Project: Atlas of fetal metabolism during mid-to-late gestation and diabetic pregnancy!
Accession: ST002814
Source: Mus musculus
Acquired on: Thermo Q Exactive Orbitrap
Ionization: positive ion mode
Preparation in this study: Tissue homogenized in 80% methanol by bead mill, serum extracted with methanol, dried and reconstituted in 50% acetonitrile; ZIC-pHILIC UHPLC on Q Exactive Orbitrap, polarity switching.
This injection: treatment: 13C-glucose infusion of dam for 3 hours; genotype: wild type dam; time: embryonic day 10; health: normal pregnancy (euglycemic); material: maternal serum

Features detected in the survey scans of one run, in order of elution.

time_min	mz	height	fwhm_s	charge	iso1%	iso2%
18.81	122.096	4.4e3	155	-	-	-
18.81	135.117	4.1e3	119	-	-	-
18.87	161.050	3.7e3	32	-	-	-
18.92	228.195	8.9e3	212	-	-	-
18.92	206.102	4.2e3	58	-	-	-
18.99	118.120	6.6e3	295	-	-	-
18.99	250.932	5.9e3	266	-	-	-
19.04	212.130	4.4e4	97	-	-	-
19.04	212.014	3.6e4	29	-	-	-
19.04	313.933	7.3e3	277	-	-	-
19.04	117.139	5.1e3	159	-	-	-
19.04	185.092	4.1e3	65	-	-	-
19.04	288.195	4.0e3	36	-	-	-
19.04	200.164	3.9e3	61	-	-	-
19.04	100.040	3.8e3	40	-	-	-
19.04	112.051	3.6e3	54	-	-	-
19.11	238.179	6.3e3	141	-	-	-
19.11	188.091	5.0e3	292	-	-	-
19.11	540.829	5.0e3	87	-	-	-
19.11	300.200	5.0e3	225	-	-	-
19.11	198.123	4.8e3	87	-	-	-
19.11	171.088	4.6e3	21	-	-	-
19.11	137.096	3.9e3	61	-	-	-
19.11	91.054	3.8e3	43	-	-	-
19.17	141.127	5.4e3	302	-	-	-
19.29	116.107	4.6e3	219	-	-	-
19.34	212.059	3.6e4	29	-	-	-
19.34	212.126	3.4e4	21	-	-	-
19.34	552.834	6.6e3	213	-	-	-
19.34	101.060	4.4e3	22	-	-	-
19.41	164.930	2.2e4	279	-	-	-
19.41	468.853	7.1e3	203	-	-	-
19.41	405.198	5.3e3	86	-	-	-
19.47	212.011	3.6e4	69	-	-	-
19.47	144.043	7.2e3	292	-	-	-
19.47	151.086	4.7e3	116	-	-	-
19.47	189.123	4.6e3	191	-	-	-
19.47	286.200	4.0e3	47	-	-	-
19.53	288.195	4.4e3	54	-	-	-
19.59	212.130	3.7e4	22	-	-	-
19.59	118.073	5.9e3	312	-	-	-
19.59	186.911	5.5e3	217	-	-	-
19.65	406.886	9.5e3	269	-	-	-
19.65	331.043	6.3e3	302	-	-	-
19.65	274.935	6.2e3	228	-	-	-
19.65	125.096	5.4e3	281	-	-	-
19.65	522.821	4.8e3	161	-	-	-
19.65	108.081	4.6e3	47	-	-	-
19.65	334.960	4.2e3	33	-	-	-
19.65	359.917	3.8e3	26	-	-	-
19.71	212.177	3.8e4	21	-	-	-
19.71	422.862	1.6e4	290	-	-	-
19.71	524.855	5.2e3	237	-	-	-
19.71	211.169	3.6e3	33	-	-	-
19.77	162.070	1.4e4	306	-	-	-
19.77	252.143	1.1e4	319	-	-	-
19.77	221.016	8.1e3	321	-	-	-
19.77	180.964	6.8e3	262	-	-	-
19.77	421.320	5.3e3	157	-	-	-
19.83	143.039	1.5e5	313	-	-	-
19.83	219.982	4.5e4	272	-	-	-
19.83	212.126	3.7e4	18	-	-	-
19.83	122.027	6.1e3	302	-	-	-
19.83	201.123	6.0e3	306	-	-	-
19.83	236.998	4.3e3	39	-	-	-
19.83	275.992	4.2e3	25	-	-	-
19.89	206.943	9.1e3	284	-	-	-
19.89	177.148	7.1e3	316	-	-	-
19.89	119.085	4.2e3	40	-	-	-
19.95	212.175	4.2e4	22	-	-	-
19.95	206.102	4.2e3	57	-	-	-
20.01	184.961	9.0e3	280	-	-	-
20.01	354.034	5.7e3	219	-	-	-
20.01	196.117	4.7e3	111	-	-	-
20.01	91.054	3.7e3	25	-	-	-
20.01	107.086	3.6e3	33	-	-	-
20.07	554.811	6.5e3	248	-	-	-
20.07	476.850	3.9e3	14	-	-	-
20.13	212.177	4.3e4	22	-	-	-
20.13	218.948	2.4e4	276	-	-	-
20.13	362.896	1.2e4	272	-	-	-
20.13	262.937	8.7e3	277	-	-	-
20.13	280.983	6.9e3	237	-	-	-
20.13	139.075	4.8e3	176	-	-	-
20.13	445.163	4.3e3	42	-	-	-
20.19	462.855	4.7e3	115	-	-	-
20.19	193.143	4.2e3	29	-	-	-
20.19	208.154	3.7e3	21	-	-	-
20.25	256.983	1.1e4	261	-	-	-
20.25	212.116	1.0e4	32	-	-	-
20.25	212.120	5.7e3	67	-	-	-
20.25	235.117	5.3e3	295	-	-	-
20.25	280.898	4.5e3	75	-	-	-
20.31	199.014	4.2e3	71	-	-	-
20.31	211.169	3.9e3	39	-	-	-
20.37	275.942	1.1e4	277	-	-	-
20.42	180.002	1.2e4	244	-	-	-
20.42	155.143	6.1e3	305	-	-	-
20.42	347.965	5.2e3	187	-	-	-
20.42	150.026	4.4e3	93	-	-	-
20.42	176.128	4.3e3	76	-	-	-
20.48	142.948	3.6e4	279	-	-	-
20.48	228.950	1.0e4	280	-	-	-
20.48	133.097	5.6e3	244	-	-	-
20.48	254.063	5.1e3	144	-	-	-
20.48	200.172	4.8e3	68	-	-	-
20.54	240.047	9.2e3	266	-	-	-
20.54	212.050	7.5e3	32	-	-	-
20.54	447.924	4.0e3	32	-	-	-
20.60	147.101	5.8e3	309	-	-	-
20.66	336.951	4.2e3	56	-	-	-
20.66	198.123	4.2e3	96	-	-	-
20.72	212.061	4.3e4	201	-	-	-
20.72	297.959	4.2e4	264	-	-	-
20.72	212.126	3.9e4	18	-	-	-
20.72	418.891	3.9e4	246	-	-	-
20.72	296.925	3.6e4	258	-	-	-
20.72	274.943	3.0e4	258	-	-	-
20.72	353.934	5.3e3	81	-	-	-
20.72	112.076	5.2e3	291	-	-	-
20.72	476.850	5.1e3	129	-	-	-
20.72	119.085	4.2e3	25	-	-	-
20.72	161.095	4.1e3	31	-	-	-
20.78	212.014	3.7e4	35	-	-	-
20.78	271.142	1.0e4	46	-	-	-
20.78	384.904	1.0e4	258	-	-	-
20.78	126.055	8.1e3	269	-	-	-
20.78	212.069	7.1e3	42	-	-	-
20.78	178.956	3.8e3	21	-	-	-
20.84	212.178	3.8e4	35	-	-	-
20.89	212.012	4.1e4	63	-	-	-
20.89	212.052	1.4e4	56	-	-	-
20.89	212.110	1.2e4	107	-	-	-
20.89	278.927	7.3e3	241	-	-	-
20.89	205.118	3.8e3	32	-	-	-
20.89	137.025	3.7e3	32	-	-	-
20.96	120.024	1.9e4	306	-	-	-
20.96	338.893	5.6e3	176	-	-	-
20.96	164.136	5.1e3	288	-	-	-
20.96	239.013	4.7e3	168	-	-	-
20.96	285.199	4.2e3	71	-	-	-
20.96	415.912	4.0e3	98	-	-	-
21.01	212.115	1.0e4	28	-	-	-
21.01	275.977	8.6e3	248	-	-	-
21.01	225.122	4.9e3	155	-	-	-
21.07	139.075	5.5e3	105	-	-	-
21.07	440.873	5.1e3	241	-	-	-
21.07	137.096	4.3e3	56	-	-	-
21.13	140.971	3.1e4	287	-	-	-
21.13	300.922	2.0e4	247	-	-	-
21.13	313.954	8.2e3	219	-	-	-
21.13	185.092	4.8e3	39	-	-	-
21.13	516.856	4.7e3	150	-	-	-
21.19	197.016	1.2e5	265	-	-	-
21.19	273.959	1.0e5	247	-	-	-
21.19	76.040	2.5e4	318	-	-	-
21.19	163.029	2.2e4	306	-	-	-
21.19	178.968	2.1e4	230	-	-	-
21.19	257.966	1.2e4	233	-	-	-
21.19	222.945	1.1e4	269	-	-	-
21.19	102.013	8.8e3	312	-	-	-
21.19	331.943	7.0e3	222	-	-	-
21.19	164.024	5.5e3	144	-	-	-
21.19	118.100	5.0e3	112	-	-	-
21.19	124.039	4.9e3	138	-	-	-
21.19	187.107	4.4e3	63	-	-	-
21.19	656.806	4.1e3	74	-	-	-
21.19	216.159	3.9e3	53	-	-	-
21.25	119.039	1.4e5	312	-	-	-
21.25	195.982	5.0e4	258	-	-	-
21.25	198.000	4.8e4	269	-	-	-
21.25	274.993	4.7e4	243	-	-	-
21.25	212.174	4.4e4	39	-	-	-
21.25	212.129	4.4e4	52	-	-	-
21.25	251.977	3.9e4	243	-	-	-
21.25	233.967	3.2e4	243	-	-	-
21.25	294.024	1.3e4	236	-	-	-
21.25	174.013	1.1e4	233	-	-	-
21.25	352.937	9.3e3	226	-	-	-
21.25	454.867	7.3e3	230	-	-	-
21.25	445.054	5.7e3	187	-	-	-
21.25	222.913	5.6e3	126	-	-	-
21.25	136.105	5.5e3	309	-	-	-
21.25	159.101	5.1e3	165	-	-	-
21.25	412.886	4.9e3	101	-	-	-
21.31	346.981	5.8e4	228	-	-	-
21.31	355.945	6.5e3	208	-	-	-
21.31	89.108	5.8e3	188	-	-	-
21.31	199.997	5.5e3	215	-	-	-
21.31	108.081	4.9e3	115	-	-	-
21.31	176.961	4.8e3	151	-	-	-
21.31	280.898	4.7e3	21	-	-	-
21.36	375.936	2.8e4	257	-	-	-
21.36	142.005	2.7e4	276	-	-	-
21.36	145.018	2.3e4	333	-	-	-
21.36	373.944	2.1e4	243	-	-	-
21.36	274.958	1.2e4	237	-	-	-
21.36	334.960	6.8e3	158	-	-	-
21.36	223.979	6.5e3	255	-	-	-
21.36	572.824	6.1e3	212	-	-	-
21.36	198.943	5.7e3	208	-	-	-
21.36	215.102	5.5e3	266	-	-	-
21.36	298.958	5.4e3	152	-	-	-
21.36	91.054	4.8e3	42	-	-	-
21.36	462.855	4.5e3	24	-	-	-
21.36	218.935	4.4e3	63	-	-	-
21.42	374.902	4.5e4	243	-	-	-
21.42	188.175	1.7e4	109	-	-	-
21.42	212.081	1.6e4	329	-	-	-
21.42	471.882	7.2e3	215	-	-	-
21.42	191.127	6.6e3	309	-	-	-
21.42	171.172	5.9e3	84	-	-	-
21.42	244.117	5.8e3	281	-	-	-
21.42	379.898	5.5e3	212	-	-	-
21.42	101.060	4.8e3	176	-	-	-
21.42	122.096	4.3e3	66	-	-	-
21.42	221.979	4.0e3	56	-	-	-
21.48	134.081	5.3e3	236	-	-	-
21.48	394.966	4.6e3	21	-	-	-
21.48	100.039	4.5e3	81	-	-	-
21.48	175.989	4.5e3	98	-	-	-
21.48	88.058	4.4e3	28	-	-	-
21.54	212.078	9.3e3	313	-	-	-
21.54	360.901	8.3e3	215	-	-	-
21.54	161.050	4.9e3	45	-	-	-
21.54	89.071	4.9e3	101	-	-	-
21.59	511.900	5.3e3	161	-	-	-
21.59	199.014	4.8e3	24	-	-	-
21.65	212.059	4.3e4	38	-	-	-
21.65	340.914	2.6e4	254	-	-	-
21.65	277.956	2.1e4	240	-	-	-
21.65	257.168	1.0e4	309	-	-	-
21.65	138.070	7.2e3	251	-	-	-
21.65	110.060	5.4e3	165	-	-	-
21.65	355.908	4.9e3	190	-	-	-
21.65	141.065	3.8e3	70	-	-	-
21.71	95.040	1.5e4	212	-	-	-
21.71	200.931	1.3e4	175	-	-	-
21.71	212.116	1.3e4	52	-	-	-
21.71	212.072	1.1e4	56	-	-	-
21.71	188.024	6.2e3	133	-	-	-
21.71	191.110	6.1e3	295	-	-	-
21.71	421.320	5.1e3	63	-	-	-
21.71	135.117	3.7e3	24	-	-	-
21.77	216.047	1.7e4	240	-	-	-
21.77	347.980	9.7e3	197	-	-	-
21.77	277.968	7.7e3	201	-	-	-
21.77	229.154	6.6e3	302	-	-	-
21.77	316.990	6.5e3	234	-	-	-
21.77	145.049	6.0e3	215	-	-	-
21.77	84.045	5.8e3	309	-	-	-
21.77	253.966	5.5e3	172	-	-	-
21.82	215.015	1.1e4	274	-	-	-
21.82	352.970	1.0e4	211	-	-	-
21.82	306.927	7.3e3	273	-	-	-
21.82	275.956	7.1e3	241	-	-	-
21.82	148.096	6.1e3	309	-	-	-
21.82	143.070	5.4e3	287	-	-	-
21.82	119.085	4.2e3	38	-	-	-
21.89	250.993	7.0e4	240	-	-	-
21.89	135.066	2.3e4	220	-	-	-
21.89	196.966	2.0e4	255	-	-	-
21.89	235.977	6.9e3	240	-	-	-
21.89	198.016	5.8e3	237	-	-	-
21.89	212.120	5.3e3	18	-	-	-
21.89	252.990	5.3e3	144	-	-	-
21.94	212.063	3.5e4	24	-	-	-
21.94	200.950	5.5e3	230	-	-	-
21.94	187.096	5.5e3	285	-	-	-
21.94	216.123	5.0e3	126	-	-	-
21.94	336.951	5.0e3	42	-	-	-
21.94	200.172	4.6e3	97	-	-	-
21.94	113.096	4.3e3	260	-	-	-
22.00	212.013	4.7e4	28	-	-	-
22.00	450.009	9.3e3	232	-	-	-
22.00	138.055	5.2e3	309	-	-	-
22.00	175.989	5.0e3	38	-	-	-
22.00	285.199	4.6e3	45	-	-	-
22.00	252.977	4.5e3	25	-	-	-
22.06	308.090	4.8e3	242	-	-	-
22.12	156.002	1.8e4	230	-	-	-
22.12	282.924	9.8e3	230	-	-	-
22.12	152.115	3.9e3	45	-	-	-
22.18	212.060	4.4e4	82	-	-	-
22.18	212.015	2.5e4	17	-	-	-
22.18	437.894	7.1e3	205	-	-	-
22.18	131.106	3.9e3	42	-	-	-
22.24	212.177	4.7e4	14	-	-	-
22.24	174.000	4.6e4	233	-	-	-
22.24	173.016	4.6e4	233	-	-	-
22.24	195.977	2.4e4	211	-	-	-
22.24	199.980	1.6e4	226	-	-	-
22.24	538.837	1.2e4	230	-	-	-
22.24	113.060	8.3e3	320	-	-	-
22.24	118.005	8.0e3	248	-	-	-
22.24	150.076	7.7e3	316	-	-	-
22.24	171.088	5.2e3	63	-	-	-
22.24	160.060	4.2e3	24	-	-	-
22.24	359.917	3.9e3	21	-	-	-
22.29	212.135	1.4e4	198	-	-	-
22.29	260.942	7.5e3	226	-	-	-
22.29	251.992	7.5e3	201	-	-	-
22.29	191.027	6.6e3	172	-	-	-
22.29	242.157	6.6e3	299	-	-	-
22.29	212.068	6.3e3	35	-	-	-
22.29	298.958	5.0e3	24	-	-	-
22.35	378.899	3.2e4	246	-	-	-
22.35	121.019	2.8e4	237	-	-	-
22.35	162.045	1.0e4	298	-	-	-
22.35	308.998	6.4e3	208	-	-	-
22.35	210.061	5.5e3	226	-	-	-
22.35	466.926	4.8e3	76	-	-	-
22.35	176.128	4.6e3	66	-	-	-
22.35	154.086	4.1e3	45	-	-	-
22.41	351.936	6.8e4	239	-	-	-
22.41	269.004	2.6e4	215	-	-	-
22.41	139.029	1.2e4	240	-	-	-
22.41	155.990	1.1e4	251	-	-	-
22.41	220.177	5.5e3	302	-	-	-
22.41	332.053	5.0e3	154	-	-	-
22.41	690.793	4.5e3	38	-	-	-
22.41	206.102	3.9e3	56	-	-	-
22.41	394.967	3.8e3	38	-	-	-
22.47	212.175	3.1e4	17	-	-	-
22.47	212.064	2.9e4	48	-	-	-
22.47	212.131	2.8e4	31	-	-	-
22.47	161.092	4.0e3	48	-	-	-
22.52	348.977	6.7e3	197	-	-	-
22.52	232.117	5.0e3	17	-	-	-
22.52	224.075	4.4e3	31	-	-	-
22.58	145.097	5.9e3	316	-	-	-
22.64	212.054	1.2e4	96	-	-	-
22.64	212.138	9.7e3	45	-	-	-
22.70	458.884	8.4e3	230	-	-	-
22.70	182.028	7.6e3	226	-	-	-
22.70	375.902	6.7e3	236	-	-	-
22.70	226.097	5.6e3	309	-	-	-
22.75	128.953	1.6e5	283	-	-	-
22.75	168.946	7.3e4	283	-	-	-
22.75	256.058	5.2e4	228	-	-	-
22.75	212.033	2.1e4	232	-	-	-
22.75	202.068	2.1e4	261	-	-	-
22.75	198.097	2.0e4	199	-	-	-
22.75	126.052	1.8e4	229	-	-	-
22.75	166.974	1.6e4	171	-	-	-
22.75	296.050	1.3e4	31	-	-	-
22.75	536.861	1.2e4	208	-	-	-
22.75	296.917	1.2e4	14	-	-	-
22.75	340.040	9.7e3	38	-	-	-
22.75	274.935	7.7e3	34	-	-	-
22.75	215.076	6.7e3	247	-	-	-
22.81	257.152	6.9e4	279	-	-	-
22.81	212.012	4.4e4	58	-	-	-
22.81	212.105	3.2e4	238	-	-	-
22.81	452.879	2.7e4	196	-	-	-
22.81	545.997	1.6e4	167	-	-	-
22.81	130.050	1.3e4	235	-	-	-
22.81	220.924	1.1e4	258	-	-	-
22.86	432.237	2.3e5	17	1	30	-
22.86	400.243	2.2e5	20	1	19	-
22.86	383.216	8.4e4	23	1	23	-
22.86	304.247	7.2e4	20	-	-	-
22.86	212.127	6.3e4	93	-	-	-
22.86	406.221	5.6e4	17	-	-	-
22.86	423.248	4.6e4	17	-	-	-
22.86	330.216	4.6e4	17	-	-	-
22.86	212.084	4.1e4	361	-	-	-
22.86	122.081	3.8e4	350	-	-	-
22.86	394.351	3.8e4	13	-	-	-
22.86	339.263	3.8e4	17	-	-	-
22.86	438.377	3.8e4	10	-	-	-
22.86	405.198	3.5e4	20	-	-	-
22.86	293.221	3.3e4	17	-	-	-
22.86	262.237	3.2e4	17	-	-	-
22.86	370.232	3.0e4	20	-	-	-
22.86	297.159	2.8e4	13	-	-	-
22.86	350.325	2.6e4	13	-	-	-
22.86	257.221	2.5e4	13	-	-	-
22.86	318.938	2.4e4	27	-	-	-
22.86	353.206	2.4e4	20	-	-	-
22.86	749.992	1.9e4	13	-	-	-
22.86	287.221	1.8e4	27	-	-	-
22.86	428.274	1.7e4	20	-	-	-
22.86	311.944	1.5e4	239	-	-	-
22.86	336.179	1.5e4	23	-	-	-
22.86	173.128	1.4e4	357	-	-	-
22.86	789.412	1.4e4	17	-	-	-
22.86	299.257	1.2e4	17	-	-	-
22.86	268.103	1.1e4	184	-	-	-
22.86	129.091	9.8e3	353	-	-	-
22.86	744.533	9.5e3	27	-	-	-
22.92	228.195	3.6e5	20	1	14	-
22.92	279.158	3.4e5	17	1	17	-
22.92	290.268	2.1e5	17	1	16	-
22.92	278.211	2.0e5	17	-	-	-
22.92	149.023	1.8e5	20	-	-	-
22.92	415.210	1.1e5	13	1	25	-
22.92	295.237	9.6e4	17	-	-	-
22.92	117.070	8.7e4	20	-	-	-
22.92	296.257	7.4e4	13	-	-	-
